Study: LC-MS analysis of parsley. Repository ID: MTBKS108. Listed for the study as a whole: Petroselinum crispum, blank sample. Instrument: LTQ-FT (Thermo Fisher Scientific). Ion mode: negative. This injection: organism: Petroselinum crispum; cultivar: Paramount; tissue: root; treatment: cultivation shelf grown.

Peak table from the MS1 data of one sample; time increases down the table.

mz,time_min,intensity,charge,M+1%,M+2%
921.2525,11.30,2.1e4,-,-,-
480.8153,11.30,2.0e4,-,-,-
425.2004,11.30,2.0e4,-,-,-
481.7809,11.30,2.0e4,-,-,-
449.3820,11.30,1.9e4,-,-,-
640.6909,11.30,1.9e4,-,-,-
450.2254,11.30,1.5e4,-,-,-
394.8323,11.30,1.4e4,-,-,-
962.2561,11.34,7.5e4,-,-,-
562.9558,11.34,6.9e4,-,-,-
518.7745,11.34,6.3e4,-,-,-
677.0273,11.34,6.3e4,-,-,-
967.4313,11.34,6.1e4,-,-,-
686.6961,11.34,5.7e4,-,-,-
675.7556,11.34,5.7e4,-,-,-
614.1633,11.34,5.3e4,-,-,-
620.7190,11.34,5.2e4,-,-,-
212.9210,11.34,5.1e4,-,-,-
860.5854,11.34,5.0e4,-,-,-
518.4665,11.34,5.0e4,-,-,-
561.1994,11.34,5.0e4,-,-,-
560.3253,11.34,4.7e4,-,-,-
610.5712,11.34,4.6e4,-,-,-
944.5475,11.34,4.6e4,-,-,-
738.6666,11.34,4.0e4,-,-,-
1060.5001,11.34,3.9e4,-,-,-
1026.5110,11.34,3.7e4,-,-,-
622.7182,11.34,3.4e4,-,-,-
434.8130,11.34,3.3e4,-,-,-
1354.0185,11.34,3.3e4,-,-,-
615.7966,11.34,3.3e4,-,-,-
1142.4608,11.34,3.2e4,-,-,-
1381.8244,11.34,3.1e4,-,-,-
561.6375,11.34,3.1e4,-,-,-
310.8975,11.34,3.0e4,-,-,-
671.9689,11.34,3.0e4,-,-,-
482.1040,11.34,3.0e4,-,-,-
1348.9415,11.34,3.0e4,-,-,-
559.4541,11.34,2.8e4,-,-,-
562.5157,11.34,2.8e4,-,-,-
789.6328,11.34,2.8e4,-,-,-
652.7503,11.34,2.5e4,-,-,-
606.0744,11.34,2.5e4,-,-,-
568.7895,11.34,2.5e4,-,-,-
841.1340,11.34,2.4e4,-,-,-
316.8634,11.34,2.4e4,-,-,-
960.9706,11.34,2.2e4,-,-,-
810.6113,11.34,2.2e4,-,-,-
516.2349,11.34,2.2e4,-,-,-
527.0761,11.34,2.0e4,-,-,-
559.8897,11.34,1.9e4,-,-,-
450.7897,11.34,1.8e4,-,-,-
515.4944,11.34,1.8e4,-,-,-
484.8282,11.34,1.8e4,-,-,-
368.4995,11.34,1.7e4,-,-,-
517.5963,11.34,1.7e4,-,-,-
448.8214,11.34,1.6e4,-,-,-
670.7191,11.34,1.5e4,-,-,-
958.4118,11.34,1.3e4,-,-,-
808.6135,11.38,7.1e4,-,-,-
750.2111,11.38,6.5e4,-,-,-
974.5381,11.38,5.9e4,-,-,-
892.5747,11.38,5.4e4,-,-,-
959.6891,11.38,5.2e4,-,-,-
690.9321,11.38,4.9e4,-,-,-
724.6512,11.38,4.8e4,-,-,-
1058.5021,11.38,4.7e4,-,-,-
552.7472,11.38,4.6e4,-,-,-
1028.5099,11.38,4.5e4,-,-,-
638.6931,11.38,4.3e4,-,-,-
976.5364,11.38,3.9e4,-,-,-
479.8532,11.38,3.6e4,-,-,-
966.1322,11.38,3.3e4,-,-,-
1343.9025,11.38,2.7e4,-,-,-
674.4883,11.38,2.2e4,-,-,-
325.1478,11.38,2.2e4,-,-,-
845.0858,11.38,2.1e4,-,-,-
345.4650,11.38,1.9e4,-,-,-
921.2297,11.38,1.9e4,-,-,-
749.4295,11.38,1.9e4,-,-,-
394.8216,11.38,1.5e4,-,-,-
520.3414,11.41,2.5e4,-,-,-
448.2627,11.49,1.3e4,-,-,-
225.0614,11.52,4.4e4,-,-,-
303.0233,11.62,3.9e4,-,-,-
269.0515,11.62,3.6e4,-,-,-
526.0816,11.62,3.1e4,-,-,-
614.2016,11.62,2.2e4,-,-,-
416.0363,11.62,1.8e4,-,-,-
259.9815,11.62,1.6e4,-,-,-
488.1255,11.66,4.5e4,-,-,-
245.0431,11.66,4.2e4,-,-,-
445.0834,11.66,2.5e4,-,-,-
277.1152,11.66,2.4e4,-,-,-
601.1383,11.66,2.2e4,-,-,-
483.0390,11.66,2.2e4,-,-,-
316.0551,11.66,1.9e4,-,-,-
711.1833,11.66,1.6e4,-,-,-
453.0648,11.69,3.6e4,-,-,-
434.0377,11.69,2.6e4,-,-,-
453.0553,11.69,2.0e4,-,-,-
607.1360,11.69,1.4e4,-,-,-
235.0572,11.72,4.9e4,-,-,-
615.1172,11.72,4.2e4,-,-,-
501.1571,11.72,3.3e4,-,-,-
278.0992,11.72,3.0e4,-,-,-
653.0728,11.72,1.8e4,-,-,-
191.0666,11.72,1.8e4,-,-,-
552.7689,11.72,1.4e4,-,-,-
243.0294,11.72,1.3e4,-,-,-
491.0205,11.72,1.2e4,-,-,-
924.3959,11.78,1.8e4,2,87,-
1107.3197,11.78,1.3e4,-,-,-
280.9945,11.78,1.2e4,-,-,-
997.4286,11.82,1.7e4,2,96,-
778.3255,11.82,1.7e4,-,-,-
851.3596,11.82,1.6e4,-,-,-
1070.4638,11.82,1.3e4,-,-,-
1088.4946,11.82,1.2e4,-,-,-
811.2823,11.82,1.2e4,-,-,-
1021.4761,11.86,5.3e4,1,35,-
875.4058,11.86,4.5e4,2,85,-
329.0868,11.86,4.2e4,-,-,-
802.3721,11.86,3.8e4,2,84,-
1167.5472,11.86,3.7e4,2,74,-
1094.5111,11.86,3.6e4,2,74,-
948.4402,11.86,3.3e4,2,95,-
145.0620,11.86,3.2e4,-,-,-
1021.9777,11.86,3.0e4,-,-,-
191.0669,11.86,2.8e4,-,-,-
1241.0810,11.86,2.1e4,-,-,-
614.1662,11.86,2.0e4,-,-,-
191.0675,11.86,2.0e4,-,-,-
552.7508,11.86,1.8e4,-,-,-
789.6421,11.86,1.3e4,-,-,-
292.1280,11.90,2.3e4,-,-,-
474.1967,11.90,1.8e4,-,-,-
269.0876,11.90,1.3e4,-,-,-
346.1383,11.94,3.3e4,-,-,-
294.1667,11.94,2.9e4,-,-,-
385.1461,11.97,7.5e4,1,16,-
338.1567,11.97,2.3e4,-,-,-
329.0725,12.01,1.3e4,-,-,-
195.0505,12.05,4.6e4,-,-,-
293.0986,12.05,4.5e4,-,-,-
269.0513,12.05,3.9e4,-,-,-
244.0228,12.05,3.1e4,-,-,-
330.0708,12.05,2.7e4,-,-,-
552.7692,12.05,1.4e4,-,-,-
453.0646,12.05,1.3e4,-,-,-
445.0992,12.05,1.3e4,-,-,-
367.0645,12.05,1.2e4,-,-,-
386.1301,12.08,5.7e4,-,-,-
416.1407,12.08,4.8e4,-,-,-
146.0455,12.11,6.4e4,-,-,-
225.0616,12.11,4.8e4,-,-,-
331.0548,12.11,3.4e4,-,-,-
565.0472,12.11,2.2e4,-,-,-
391.1092,12.11,1.9e4,-,-,-
1107.3513,12.11,1.5e4,-,-,-
300.1298,12.11,1.4e4,-,-,-
195.0505,12.14,7.4e4,-,-,-
355.0880,12.14,5.6e4,1,16,-
328.1202,12.14,2.6e4,1,36,-
314.1092,12.14,2.1e4,-,-,-
403.1483,12.14,2.1e4,-,-,-
464.0575,12.14,1.8e4,-,-,-
536.1509,12.14,1.3e4,-,-,-
451.0742,12.14,1.2e4,-,-,-
615.1173,12.14,1.2e4,-,-,-
427.1219,12.17,6.4e4,-,-,-
487.1780,12.17,5.6e4,1,21,-
195.0511,12.17,5.3e4,-,-,-
614.1817,12.17,3.3e4,-,-,-
690.9460,12.17,3.0e4,-,-,-
606.0742,12.17,2.5e4,-,-,-
502.5129,12.17,2.0e4,-,-,-
327.1360,12.17,1.9e4,-,-,-
1105.4985,12.17,1.6e4,-,-,-
219.0451,12.17,1.4e4,-,-,-
461.1274,12.20,6.8e4,-,-,-
217.0478,12.20,4.0e4,-,-,-
482.1279,12.20,3.3e4,-,-,-
401.1240,12.20,1.6e4,-,-,-
293.0640,12.20,1.6e4,-,-,-
399.1272,12.23,4.0e4,-,-,-
217.0486,12.23,3.8e4,-,-,-
614.1693,12.23,3.4e4,-,-,-
345.4743,12.23,1.8e4,-,-,-
368.5050,12.23,1.5e4,-,-,-
357.1038,12.23,1.4e4,-,-,-
594.2131,12.23,1.3e4,-,-,-
425.1962,12.23,1.3e4,-,-,-
439.0856,12.26,4.4e4,-,-,-
228.0799,12.26,3.3e4,-,-,-
690.9358,12.26,2.9e4,-,-,-
552.7517,12.26,2.6e4,-,-,-
1381.8351,12.26,2.0e4,-,-,-
182.0746,12.26,1.8e4,-,-,-
314.1454,12.26,1.7e4,-,-,-
921.2391,12.26,1.6e4,-,-,-
517.5946,12.26,1.3e4,-,-,-
345.4709,12.26,1.2e4,-,-,-
503.1739,12.29,6.5e4,2,50,-
279.0389,12.29,5.8e4,-,-,-
356.1197,12.29,4.7e4,-,-,-
346.1174,12.29,3.9e4,-,-,-
412.1342,12.29,2.9e4,-,-,-
237.0607,12.29,2.9e4,-,-,-
348.1226,12.29,2.3e4,-,-,-
407.1404,12.29,1.7e4,-,-,-
562.1987,12.29,1.7e4,-,-,-
681.1525,12.29,1.6e4,-,-,-
325.1448,12.29,1.4e4,-,-,-
425.1883,12.29,1.4e4,-,-,-
449.3817,12.29,1.4e4,-,-,-
368.4971,12.29,1.4e4,-,-,-
355.1356,12.33,6.0e4,-,-,-
310.1142,12.33,3.9e4,-,-,-
225.0608,12.33,3.5e4,-,-,-
517.1710,12.33,2.1e4,-,-,-
528.1336,12.33,2.0e4,-,-,-
307.0434,12.33,1.6e4,-,-,-
461.1511,12.33,1.6e4,-,-,-
517.0810,12.33,1.5e4,-,-,-
343.1244,12.35,6.4e4,-,-,-
421.1562,12.35,4.9e4,-,-,-
387.1144,12.35,4.8e4,-,-,-
237.0617,12.35,3.7e4,-,-,-
441.0916,12.35,3.2e4,-,-,-
239.0772,12.35,2.9e4,-,-,-
343.9945,12.35,2.6e4,-,-,-
690.9226,12.35,2.4e4,-,-,-
552.7396,12.35,2.1e4,-,-,-
345.4777,12.35,1.3e4,-,-,-
945.2712,12.38,5.6e4,1,34,-
573.1799,12.38,4.5e4,-,-,-
993.3635,12.38,4.1e4,-,-,-
299.0619,12.38,3.1e4,-,-,-
1032.3032,12.38,3.1e4,-,-,-
579.1782,12.38,2.8e4,-,-,-
614.1556,12.38,2.7e4,1,58,-
431.1042,12.38,2.5e4,-,-,-
269.0514,12.38,2.2e4,-,-,-
688.1700,12.38,2.2e4,-,-,-
564.7270,12.38,1.3e4,-,-,-
345.4650,12.38,1.3e4,-,-,-
539.1386,12.40,7.0e4,-,-,-
893.2998,12.40,6.7e4,-,-,-
677.1184,12.40,5.1e4,-,-,-
1007.3307,12.40,4.9e4,-,-,-
223.0455,12.40,4.7e4,-,-,-
859.2577,12.40,4.3e4,1,37,-
1192.3408,12.40,4.2e4,-,-,-
891.2840,12.40,3.2e4,-,-,-
804.2301,12.40,2.8e4,-,-,-
581.1937,12.40,2.8e4,-,-,-
943.2563,12.40,2.8e4,-,-,-
539.1828,12.40,2.6e4,-,-,-
242.0507,12.40,2.6e4,-,-,-
632.2044,12.40,2.6e4,-,-,-
541.1360,12.40,2.1e4,-,-,-
646.0690,12.40,1.5e4,-,-,-
368.5043,12.40,1.4e4,-,-,-
745.5431,12.40,1.4e4,-,-,-
567.1751,12.40,1.2e4,-,-,-
1154.3840,12.43,7.2e4,1,60,-
699.2196,12.43,7.2e4,1,23,-
637.1951,12.43,3.8e4,-,-,-
650.1189,12.43,3.6e4,-,-,-
636.1996,12.43,3.4e4,-,-,-
405.1251,12.43,3.2e4,-,-,-
734.2236,12.43,2.3e4,-,-,-
1056.3177,12.43,2.1e4,-,-,-
711.1846,12.43,2.0e4,-,-,-
1143.2572,12.43,2.0e4,-,-,-
1154.2917,12.43,1.9e4,-,-,-
917.2640,12.43,1.8e4,-,-,-
367.1009,12.43,1.8e4,-,-,-
552.7450,12.43,1.6e4,-,-,-
697.2038,12.43,1.5e4,-,-,-
325.1534,12.43,1.2e4,-,-,-
272.0624,12.46,6.1e4,-,-,-
223.0461,12.46,5.1e4,-,-,-
848.1648,12.46,4.7e4,-,-,-
1097.3283,12.46,3.8e4,1,46,-
566.1396,12.46,3.2e4,-,-,-
689.1911,12.46,2.7e4,-,-,-
1245.4036,12.46,2.4e4,1,42,-
702.0910,12.46,1.7e4,-,-,-
706.2409,12.46,1.6e4,-,-,-
566.1716,12.49,2.8e4,-,-,-
680.2196,12.49,2.7e4,-,-,-
564.1417,12.49,2.6e4,-,-,-
595.1626,12.49,1.5e4,-,-,-
732.2524,12.49,1.4e4,-,-,-
402.0889,12.49,1.3e4,-,-,-
566.1764,12.49,1.3e4,-,-,-
1183.3885,12.52,7.4e4,1,44,-
711.2202,12.52,6.4e4,1,24,-
727.2148,12.52,5.9e4,1,29,-
1173.3821,12.52,5.5e4,1,49,15
345.1038,12.52,4.2e4,-,-,-
165.0400,12.52,3.2e4,-,-,-
768.0607,12.52,2.6e4,-,-,-
113.2333,12.52,2.3e4,-,-,-
567.1490,12.52,2.3e4,-,-,-
713.2368,12.52,1.3e4,-,-,-
770.1612,12.55,5.5e4,-,-,-
375.1143,12.55,3.0e4,-,-,-
694.1086,12.55,2.3e4,1,29,-
651.1354,12.55,1.2e4,-,-,-
331.0882,12.58,3.5e4,-,-,-
602.1337,12.58,1.6e4,-,-,-
780.1672,12.58,1.4e4,-,-,-
165.0403,12.62,2.7e4,-,-,-
509.1725,12.65,4.9e4,1,20,-
355.1054,12.68,4.4e4,1,10,-
353.0897,12.68,2.5e4,-,-,-
327.1270,12.68,2.1e4,-,-,-
338.0778,12.68,1.8e4,-,-,-
519.1794,12.68,1.7e4,-,-,-
507.0719,12.72,3.6e4,1,14,-
874.2317,12.72,1.4e4,-,-,-
551.1833,12.75,2.1e4,-,-,-
811.2363,12.75,1.6e4,1,31,-
309.0635,12.75,1.6e4,-,-,-
650.1188,12.79,3.1e4,-,-,-
207.0508,12.79,2.5e4,-,-,-
1009.2259,12.79,1.9e4,-,-,-
519.1573,12.79,1.6e4,-,-,-
669.2438,12.79,1.3e4,-,-,-
439.0765,12.82,6.4e4,-,-,-
404.0966,12.82,6.4e4,-,-,-
951.3058,12.82,6.1e4,-,-,-
716.2105,12.82,6.1e4,-,-,-
439.0859,12.82,5.7e4,-,-,-
579.1781,12.82,4.9e4,-,-,-
639.1995,12.82,3.8e4,-,-,-
565.1626,12.82,3.7e4,-,-,-
274.1046,12.82,2.5e4,-,-,-
434.1152,12.82,2.4e4,-,-,-
376.1098,12.82,2.0e4,-,-,-
1430.4579,12.86,7.3e4,1,44,-
1074.8300,12.86,5.5e4,-,-,-
773.2204,12.86,5.3e4,-,-,-
1241.4024,12.86,5.2e4,2,81,-
404.0937,12.86,5.1e4,-,-,-
535.1519,12.86,4.1e4,-,-,-
227.0774,12.86,3.8e4,-,-,-
487.1785,12.86,3.5e4,-,-,-
829.2957,12.86,2.7e4,-,-,-
744.2044,12.86,1.5e4,-,-,-
690.9345,12.89,2.8e4,-,-,-
368.5036,12.89,2.0e4,-,-,-
502.4988,12.89,2.0e4,-,-,-
325.1512,12.89,1.6e4,-,-,-
404.0903,12.92,3.9e4,1,30,-
697.2051,12.92,2.4e4,-,-,-
402.0891,12.92,2.4e4,-,-,-
560.7627,12.92,2.0e4,-,-,-
516.2357,12.92,1.7e4,-,-,-
404.0845,12.92,1.6e4,-,-,-
842.1184,12.92,1.3e4,-,-,-
404.1139,12.95,3.2e4,-,-,-
746.1906,12.95,2.0e4,-,-,-
404.1197,12.95,1.9e4,-,-,-
404.0871,12.95,1.8e4,-,-,-
845.0852,12.95,1.8e4,-,-,-
405.6228,12.95,1.7e4,-,-,-
517.3479,12.95,1.7e4,-,-,-
749.4296,12.95,1.6e4,-,-,-
402.5968,12.95,1.2e4,-,-,-
404.0811,12.95,1.2e4,-,-,-
843.1053,12.98,7.4e4,-,-,-
517.7209,12.98,7.1e4,-,-,-
562.9554,12.98,5.8e4,-,-,-
1127.6508,12.98,4.5e4,-,-,-
610.5725,12.98,3.5e4,-,-,-
387.1081,12.98,3.3e4,-,-,-
479.8540,12.98,3.2e4,-,-,-
483.7236,12.98,2.9e4,-,-,-
1343.9063,12.98,2.7e4,-,-,-
518.8404,12.98,2.6e4,-,-,-
145.8490,12.98,2.6e4,-,-,-
671.9700,12.98,2.6e4,-,-,-
789.6750,12.98,2.5e4,-,-,-
561.6376,12.98,2.3e4,-,-,-
552.7773,12.98,2.2e4,-,-,-
1162.9019,12.98,2.1e4,-,-,-
387.1055,12.98,2.1e4,-,-,-
674.4883,12.98,2.1e4,-,-,-
841.1347,12.98,1.9e4,-,-,-
517.5969,12.98,1.5e4,-,-,-
729.1782,12.98,1.4e4,-,-,-
729.1578,12.98,1.3e4,-,-,-
448.2628,12.98,1.3e4,-,-,-
964.8362,13.01,6.8e4,-,-,-
404.1117,13.01,6.6e4,1,16,67
677.0260,13.01,4.4e4,-,-,-
